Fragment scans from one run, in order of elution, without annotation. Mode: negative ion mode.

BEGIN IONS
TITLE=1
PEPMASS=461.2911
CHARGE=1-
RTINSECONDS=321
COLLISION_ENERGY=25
441.3114 100
458.9165 95
249.3032 90
174.9556 88
259.2438 86
END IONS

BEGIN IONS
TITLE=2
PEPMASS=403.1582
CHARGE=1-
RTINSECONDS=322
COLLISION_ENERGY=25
403.1590 100
99.9248 63
301.2142 62
115.9196 41
116.9278 32
371.7712 20
198.9227 20
314.3800 20
166.9105 19
93.1186 18
END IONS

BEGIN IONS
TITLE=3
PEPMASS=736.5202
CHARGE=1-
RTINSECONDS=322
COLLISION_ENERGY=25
736.5184 100
229.8063 6
112.9838 4
168.0560 4
153.8937 4
END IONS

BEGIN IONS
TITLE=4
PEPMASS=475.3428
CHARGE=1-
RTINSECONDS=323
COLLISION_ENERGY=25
475.3435 100
283.2636 20
242.0206 14
284.1123 13
END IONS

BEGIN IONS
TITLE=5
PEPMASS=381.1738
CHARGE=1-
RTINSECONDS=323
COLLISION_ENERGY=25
381.1736 100
116.9274 20
99.9247 10
115.9197 7
369.1752 4
226.8838 3
301.2244 3
100.9250 2
337.1839 2
327.3680 1
279.1080 1
319.8575 1
END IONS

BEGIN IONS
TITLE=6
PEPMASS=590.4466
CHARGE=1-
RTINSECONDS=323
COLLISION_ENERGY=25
590.4465 100
301.2016 10
301.2409 10
562.2164 5
535.5063 5
207.0399 4
98.0454 4
END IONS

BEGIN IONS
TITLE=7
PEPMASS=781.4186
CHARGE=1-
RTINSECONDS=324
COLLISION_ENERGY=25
115.9197 100
158.9742 71
228.2258 51
301.2233 27
456.7228 23
709.8135 22
152.9539 22
474.2919 22
END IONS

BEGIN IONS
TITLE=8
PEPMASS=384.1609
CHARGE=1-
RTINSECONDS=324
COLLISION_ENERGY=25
358.1816 100
227.1496 42
115.9196 37
99.9244 33
116.9277 32
197.2253 23
301.2041 21
384.1620 20
137.0317 20
374.3062 20
130.9787 19
301.2352 19
348.2530 18
246.0305 17
END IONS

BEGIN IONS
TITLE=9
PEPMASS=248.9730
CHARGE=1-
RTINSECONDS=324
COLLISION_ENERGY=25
248.9728 100
112.9845 5
154.9728 1
END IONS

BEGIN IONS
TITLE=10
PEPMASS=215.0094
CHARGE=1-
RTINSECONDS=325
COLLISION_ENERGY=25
215.0092 100
215.1276 1
214.9593 1
215.0481 1
215.0570 1
END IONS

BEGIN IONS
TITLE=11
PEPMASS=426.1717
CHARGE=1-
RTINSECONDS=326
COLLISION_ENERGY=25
381.1744 100
99.9249 71
115.9198 66
228.0464 66
301.2181 47
147.8788 27
209.8028 27
228.0233 27
345.2259 25
END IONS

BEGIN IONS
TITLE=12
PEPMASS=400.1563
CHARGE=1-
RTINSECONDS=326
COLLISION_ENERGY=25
355.1589 100
115.9197 99
99.9247 87
301.2326 75
112.9442 22
END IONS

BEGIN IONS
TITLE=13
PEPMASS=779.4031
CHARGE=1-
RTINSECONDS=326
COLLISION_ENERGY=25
115.9196 100
158.9748 77
301.2208 38
168.0425 19
100.9325 18
680.2639 18
112.9846 17
142.8213 16
329.3019 16
END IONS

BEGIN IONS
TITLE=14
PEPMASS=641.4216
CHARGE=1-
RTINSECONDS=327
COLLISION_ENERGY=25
301.2177 100
493.2982 99
180.0134 78
512.1898 76
361.3473 74
END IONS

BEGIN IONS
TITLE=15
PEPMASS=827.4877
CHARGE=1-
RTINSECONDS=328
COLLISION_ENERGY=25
289.2163 100
327.2311 64
827.4852 48
283.2418 31
110.9429 19
671.6142 17
301.2244 16
303.2305 15
178.8926 14
204.1038 13
END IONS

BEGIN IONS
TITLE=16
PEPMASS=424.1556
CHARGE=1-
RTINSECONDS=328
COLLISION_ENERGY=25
115.9195 100
99.9248 69
379.1568 65
207.9888 43
116.9272 35
END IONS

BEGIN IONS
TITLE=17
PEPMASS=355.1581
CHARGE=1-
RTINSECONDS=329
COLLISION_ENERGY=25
355.1580 100
116.9274 21
115.9196 8
99.9244 7
343.1576 4
311.1666 3
END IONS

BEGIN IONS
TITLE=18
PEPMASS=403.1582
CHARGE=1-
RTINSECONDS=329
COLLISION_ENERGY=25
403.1595 100
301.2098 88
99.9249 72
116.9276 50
115.9197 42
253.0184 28
261.7466 28
345.0197 27
304.2617 26
END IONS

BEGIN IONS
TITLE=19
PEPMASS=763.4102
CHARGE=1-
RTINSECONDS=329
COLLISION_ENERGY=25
115.9196 100
158.9747 77
112.9844 62
301.2159 29
473.9682 24
577.5815 23
229.7514 22
168.0433 21
END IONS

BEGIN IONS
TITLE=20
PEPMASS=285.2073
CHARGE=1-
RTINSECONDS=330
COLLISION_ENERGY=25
285.2070 100
75.0076 17
END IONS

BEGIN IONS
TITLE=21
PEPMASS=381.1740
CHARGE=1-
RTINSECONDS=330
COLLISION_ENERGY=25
381.1737 100
116.9275 21
99.9246 10
115.9196 7
226.8976 5
369.1752 4
301.2320 3
337.1832 3
END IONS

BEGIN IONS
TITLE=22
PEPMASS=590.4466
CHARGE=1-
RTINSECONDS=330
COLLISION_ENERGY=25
590.4464 100
365.3426 5
545.1766 4
350.2362 2
END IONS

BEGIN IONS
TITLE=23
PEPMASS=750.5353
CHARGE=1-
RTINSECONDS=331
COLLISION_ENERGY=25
750.5342 100
301.2292 4
340.9991 3
112.9845 3
460.8741 3
171.9185 2
END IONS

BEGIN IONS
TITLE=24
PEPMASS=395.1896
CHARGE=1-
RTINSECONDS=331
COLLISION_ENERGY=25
395.1916 100
116.9275 18
190.9279 7
99.9244 7
91.0557 7
197.2239 6
87.1205 6
385.2712 6
152.9531 6
END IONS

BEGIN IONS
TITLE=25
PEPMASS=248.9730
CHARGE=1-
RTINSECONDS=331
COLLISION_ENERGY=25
248.9729 100
112.9846 4
154.9728 1
END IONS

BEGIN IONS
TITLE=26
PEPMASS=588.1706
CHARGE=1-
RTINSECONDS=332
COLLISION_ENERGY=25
543.1711 100
499.1824 51
588.1726 48
530.1629 31
336.2188 28
303.2330 22
528.3089 12
350.2343 8
END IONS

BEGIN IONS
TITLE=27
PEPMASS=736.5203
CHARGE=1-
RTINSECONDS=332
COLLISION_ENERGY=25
736.5198 100
112.9847 16
301.2204 8
247.1365 6
END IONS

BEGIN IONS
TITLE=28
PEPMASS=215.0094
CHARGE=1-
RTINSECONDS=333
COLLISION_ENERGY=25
215.0093 100
215.1273 1
215.0585 1
215.0480 1
214.9610 1
END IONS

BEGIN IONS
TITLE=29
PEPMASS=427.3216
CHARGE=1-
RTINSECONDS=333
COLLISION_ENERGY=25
427.3206 100
301.2329 8
115.9195 8
99.9245 5
116.9274 3
END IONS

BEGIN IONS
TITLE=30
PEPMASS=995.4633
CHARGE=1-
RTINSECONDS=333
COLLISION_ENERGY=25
328.9956 100
301.2203 36
593.2176 27
639.2239 23
310.9832 22
519.1817 18
621.2153 18
236.9500 16
537.1877 11
254.9583 11
903.4682 11
75.9743 8
192.1879 8
END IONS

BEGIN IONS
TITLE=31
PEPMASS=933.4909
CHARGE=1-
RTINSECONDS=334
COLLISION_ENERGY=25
327.2328 100
865.5020 63
283.2428 36
229.1959 5
152.9950 4
END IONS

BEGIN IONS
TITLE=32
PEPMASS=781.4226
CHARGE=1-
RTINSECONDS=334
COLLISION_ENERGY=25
115.9197 100
158.9752 88
301.2242 23
444.8955 21
328.7273 16
END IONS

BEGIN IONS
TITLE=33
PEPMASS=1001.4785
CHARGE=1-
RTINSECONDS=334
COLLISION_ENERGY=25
327.2327 100
865.5040 71
283.2433 32
152.9951 5
END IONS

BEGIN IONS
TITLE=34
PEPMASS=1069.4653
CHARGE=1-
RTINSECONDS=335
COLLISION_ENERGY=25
865.5038 100
327.2328 82
283.2433 25
301.2305 16
925.1288 6
327.2759 5
156.1069 5
159.1405 5
838.9328 5
112.9852 5
438.4749 5
END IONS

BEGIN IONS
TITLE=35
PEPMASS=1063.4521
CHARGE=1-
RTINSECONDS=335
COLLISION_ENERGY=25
621.2166 100
903.4410 82
328.9956 74
301.2421 46
301.2017 45
457.1906 32
639.2281 31
310.9828 27
564.5389 26
292.9746 24
461.7955 23
95.8813 23
187.9768 22
544.1688 21
END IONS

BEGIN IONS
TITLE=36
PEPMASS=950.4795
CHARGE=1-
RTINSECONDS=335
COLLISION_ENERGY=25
327.2333 100
865.5027 41
283.2434 27
866.5076 26
152.9952 23
531.8768 19
747.7219 19
524.7964 16
247.7603 16
170.2041 14
END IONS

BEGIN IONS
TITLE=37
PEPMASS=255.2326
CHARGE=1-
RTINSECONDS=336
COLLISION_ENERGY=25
255.2327 100
186.9283 2
END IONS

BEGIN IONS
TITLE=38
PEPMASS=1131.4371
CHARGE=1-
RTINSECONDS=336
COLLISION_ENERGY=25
301.2288 100
457.1885 38
372.9240 35
236.9475 31
304.9359 30
621.2036 28
903.4437 27
144.8915 24
594.9506 22
536.2590 22
205.2083 21
END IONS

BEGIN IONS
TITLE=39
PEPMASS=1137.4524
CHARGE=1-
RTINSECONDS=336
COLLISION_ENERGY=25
865.5001 100
327.2326 75
283.2436 31
228.2211 19
1069.9004 13
112.9846 12
537.2629 11
301.2376 11
276.8318 11
634.1317 11
105.0712 10
END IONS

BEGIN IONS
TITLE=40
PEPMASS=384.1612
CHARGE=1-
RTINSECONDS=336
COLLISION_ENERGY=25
99.9248 100
358.1819 92
115.9197 63
301.2333 60
116.9276 41
301.1987 27
END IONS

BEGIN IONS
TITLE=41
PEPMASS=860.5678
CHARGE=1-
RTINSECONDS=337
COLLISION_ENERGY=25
800.5444 100
279.2327 83
301.2201 81
337.2401 57
412.1946 54
205.1135 50
786.5725 43
443.2835 43
361.3126 42
END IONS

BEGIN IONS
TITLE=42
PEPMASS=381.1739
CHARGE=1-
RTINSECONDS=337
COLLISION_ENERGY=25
381.1735 100
116.9276 21
99.9249 12
301.2351 6
115.9195 6
337.1821 3
278.8053 3
100.8510 2
195.9154 2
END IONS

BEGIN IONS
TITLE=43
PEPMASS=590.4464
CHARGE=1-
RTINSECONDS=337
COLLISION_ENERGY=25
590.4465 100
365.3421 4
336.2211 3
545.1733 2
501.1860 1
301.2214 1
350.2353 1
162.8045 1
323.9102 1
339.1638 1
158.8911 1
170.8036 1
END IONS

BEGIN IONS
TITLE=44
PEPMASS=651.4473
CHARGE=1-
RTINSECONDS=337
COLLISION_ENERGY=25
301.2093 100
591.4222 94
255.2321 79
366.3444 66
191.7696 34
406.2574 32
290.8282 30
449.2266 29
163.8652 28
285.3568 27
END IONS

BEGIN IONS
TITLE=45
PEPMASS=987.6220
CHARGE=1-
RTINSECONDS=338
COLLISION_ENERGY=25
969.6088 100
751.4497 55
533.2772 36
957.6026 25
521.2752 19
301.2181 16
227.7780 14
205.1594 13
739.4401 13
227.7562 12
407.3728 9
763.4582 9
697.4559 9
709.4428 9
385.6779 8
319.6984 8
792.8060 8
150.1106 8
END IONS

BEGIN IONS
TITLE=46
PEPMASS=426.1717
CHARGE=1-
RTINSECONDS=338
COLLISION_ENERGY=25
115.9196 100
99.9245 84
381.1748 55
228.0387 49
110.9376 34
218.7953 27
268.9112 27
227.8854 27
217.0791 26
85.0392 25
172.0293 25
END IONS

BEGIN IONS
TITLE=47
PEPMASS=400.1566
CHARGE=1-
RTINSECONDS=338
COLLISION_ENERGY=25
355.1604 100
99.9252 93
115.9198 81
321.8296 53
197.9001 44
END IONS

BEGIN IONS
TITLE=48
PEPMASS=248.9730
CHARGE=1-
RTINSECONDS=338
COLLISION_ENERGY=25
248.9730 100
112.9847 4
154.9730 1
END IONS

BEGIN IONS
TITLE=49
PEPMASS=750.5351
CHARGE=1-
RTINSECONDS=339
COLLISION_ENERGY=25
750.5358 100
229.7585 7
110.9452 6
434.7534 5
264.9769 5
203.8647 5
168.0547 5
647.1160 5
125.8605 5
END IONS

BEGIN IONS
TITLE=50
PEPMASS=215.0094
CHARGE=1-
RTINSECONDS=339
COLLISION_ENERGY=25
215.0093 100
215.1269 1
214.9596 1
215.0481 1
215.0573 1
END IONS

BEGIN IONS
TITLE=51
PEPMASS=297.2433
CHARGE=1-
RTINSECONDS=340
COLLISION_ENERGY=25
297.2431 100
110.9360 5
110.8590 4
END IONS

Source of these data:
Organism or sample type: Mus musculus
Instrument: Thermo Q Exactive Plus Orbitrap
Run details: treatment: 24 h fasting then N-acetylcysteine; time: 3 h NAC; material: liver; genotype: wild type; method: negative mode, reversed phase C18; chromatography: Reversed phase; ACQUITY UPLC CSH C18 (100 x 2.1mm,1.7um)
Title: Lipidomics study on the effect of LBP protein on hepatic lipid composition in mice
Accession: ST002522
